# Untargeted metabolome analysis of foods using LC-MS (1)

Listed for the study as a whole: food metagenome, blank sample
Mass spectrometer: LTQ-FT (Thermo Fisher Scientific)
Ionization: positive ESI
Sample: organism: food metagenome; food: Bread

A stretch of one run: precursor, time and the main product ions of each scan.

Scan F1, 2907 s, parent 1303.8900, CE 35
>60%: 1144.331
25-60%: 1251.926	1263.572
5-25%: 463.126	485.139	543.739	680.382	969.034	1031.320	1226.422	1275.885
<5%: 792.357	1236.220

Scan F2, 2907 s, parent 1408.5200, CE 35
>60%: 828.259	1013.388	1024.383	1163.640	1307.807	1342.079
25-60%: 793.223	990.760	1038.581	1325.216	1391.862
5-25%: 1179.603	1305.703	1359.609

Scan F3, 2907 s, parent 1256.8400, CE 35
>60%: 733.020	1213.090
25-60%: 510.842	1188.546
5-25%: 550.472	864.279

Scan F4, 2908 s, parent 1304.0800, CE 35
>60%: 875.401	1283.695	1286.908
25-60%: 525.670	825.105	1009.887	1062.806	1171.995	1182.709	1211.649	1285.516
5-25%: 417.389	722.597	769.027	843.303	1242.776

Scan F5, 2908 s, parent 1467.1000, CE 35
>60%: 537.388	1344.657
25-60%: 1319.888	1438.697	1449.867
5-25%: 490.576	1172.246	1448.856

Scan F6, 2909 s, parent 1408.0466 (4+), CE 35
>60%: 1949.648	1957.245
25-60%: 1919.400	1934.452
5-25%: 1859.745	1868.493	1871.031	1906.417	1912.974	1914.586	1935.858	1946.626	1953.422	1955.405	1958.422	1970.980	1974.519	1986.206	1987.895	1990.036	1995.408	1996.703

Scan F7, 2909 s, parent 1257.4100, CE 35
>60%: 1100.693	1239.606
25-60%: 1231.583	1238.235
5-25%: 528.990	673.688	876.727	1229.849

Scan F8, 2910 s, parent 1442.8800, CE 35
>60%: 493.337	699.613	701.747	838.362	1238.876	1413.175
25-60%: 793.431	817.935	841.573	922.711	1017.503	1228.307	1399.002

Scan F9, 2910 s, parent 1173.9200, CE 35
>60%: 820.446	852.122
25-60%: 596.669	614.809	798.651	853.900	894.960	1046.682	1057.749	1118.445	1156.074
5-25%: 591.806	708.517	710.296	711.844	800.749	948.084	952.251	991.521	1044.710	1062.516	1139.771

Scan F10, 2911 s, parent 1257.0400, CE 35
>60%: 1192.069
25-60%: 551.707	829.264	844.371	849.796	1215.807
5-25%: 530.151	554.249	915.279	924.838	981.575	1094.622	1240.443

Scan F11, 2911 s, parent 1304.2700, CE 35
>60%: 752.366	1127.244	1224.578	1260.161	1286.854
25-60%: 456.464	537.810	751.330	951.965	974.506	1061.924	1221.576	1269.672	1275.495
5-25%: 453.265	472.250	672.388	1078.381	1169.890	1188.126	1190.277	1252.816

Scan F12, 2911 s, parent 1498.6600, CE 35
>60%: 743.122	996.318
25-60%: 1243.282	1309.436	1469.621	1479.996	1480.839
5-25%: 1004.640	1482.014

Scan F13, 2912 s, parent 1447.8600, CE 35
>60%: 976.062	1351.767	1411.784	1419.192
25-60%: 931.325	1017.888	1073.663	1206.902	1332.731	1402.717	1413.908
5-25%: 775.515	852.005	1024.128	1308.665	1430.713

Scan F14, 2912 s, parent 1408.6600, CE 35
>60%: 1113.502	1252.756	1277.208	1328.323
25-60%: 583.649	784.161	1379.964	1394.382
5-25%: 1262.857	1389.656

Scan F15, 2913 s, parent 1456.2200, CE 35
>60%: 713.324	1438.898
25-60%: 444.297	1084.108
5-25%: 486.589

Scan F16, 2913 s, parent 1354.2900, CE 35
>60%: 1245.205
25-60%: 425.434	763.353	1097.823
5-25%: 514.857	1036.392	1336.402

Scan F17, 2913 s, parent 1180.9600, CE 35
>60%: 827.461	1162.568	1163.544
25-60%: 565.361	695.351	885.714	937.370	1122.938	1136.634
5-25%: 470.389	583.266	699.400	711.482	809.472	810.689	880.715	911.575	936.231	938.478	1067.450	1115.437	1145.392

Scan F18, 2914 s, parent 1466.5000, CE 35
>60%: 1188.694	1336.107	1346.777
25-60%: 422.448	529.520	565.310	624.343	909.807	965.781	1038.304	1354.118	1363.006
5-25%: 678.067	763.978	868.445	987.554	991.919	1399.649

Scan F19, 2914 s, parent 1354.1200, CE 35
>60%: 1293.398
5-25%: 425.789	979.860	1238.590	1335.469

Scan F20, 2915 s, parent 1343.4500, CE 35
>60%: 1083.713	1314.854
25-60%: 1100.741	1326.518
5-25%: 1076.496	1325.846

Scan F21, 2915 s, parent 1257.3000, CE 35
>60%: 708.260	725.867	947.514	1134.373
25-60%: 605.582	668.235	772.120	827.323	868.174	872.376	910.094	941.557	1008.054	1045.483	1058.708	1126.886	1135.940	1165.832	1224.442
5-25%: 595.160	1024.564	1180.772

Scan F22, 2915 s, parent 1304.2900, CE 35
>60%: 1287.601
25-60%: 562.410	579.189	605.391	629.186	1161.437	1273.475	1286.557
5-25%: 665.564	800.398	864.310	920.393	922.798	950.247	951.359	1159.803	1187.516

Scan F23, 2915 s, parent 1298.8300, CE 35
>60%: 1274.903
25-60%: 563.485	935.139	1078.377	1082.500	1282.019
5-25%: 424.715	492.390	605.472	651.498	662.811	671.565	739.360	1184.743	1267.116

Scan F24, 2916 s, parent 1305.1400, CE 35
>60%: 951.544
25-60%: 707.590
5-25%: 424.139	579.394	593.374	672.370	690.029	697.495	743.809	828.197	840.646	916.760	1005.505	1033.941	1062.599	1079.977	1191.595	1260.472	1269.705	1276.589	1283.416	1287.570

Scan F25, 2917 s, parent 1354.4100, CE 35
>60%: 1336.864
25-60%: 611.145	808.361
5-25%: 1267.641

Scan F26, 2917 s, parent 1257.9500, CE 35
>60%: 1147.871	1186.916	1209.183	1233.398
5-25%: 597.106	890.920	1239.706

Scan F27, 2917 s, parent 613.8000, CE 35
>60%: 354.046	389.391	528.917	580.119	597.077
25-60%: 210.030	267.184	464.292
5-25%: 245.122	466.244	486.187	515.243

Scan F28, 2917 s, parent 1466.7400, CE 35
>60%: 1447.639
25-60%: 472.343	1107.746	1376.499	1448.662
5-25%: 753.857	763.460	1171.111

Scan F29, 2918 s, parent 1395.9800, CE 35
>60%: 1041.306	1372.881
25-60%: 833.091	951.952	1111.308	1378.009
5-25%: 452.099	507.472	975.466

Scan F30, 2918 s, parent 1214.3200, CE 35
>60%: 815.359
25-60%: 429.710	978.545	1091.521	1156.471	1188.506
5-25%: 598.294	703.549	753.516	796.533	840.445	858.068	991.639	1033.628	1040.333	1092.226	1196.474
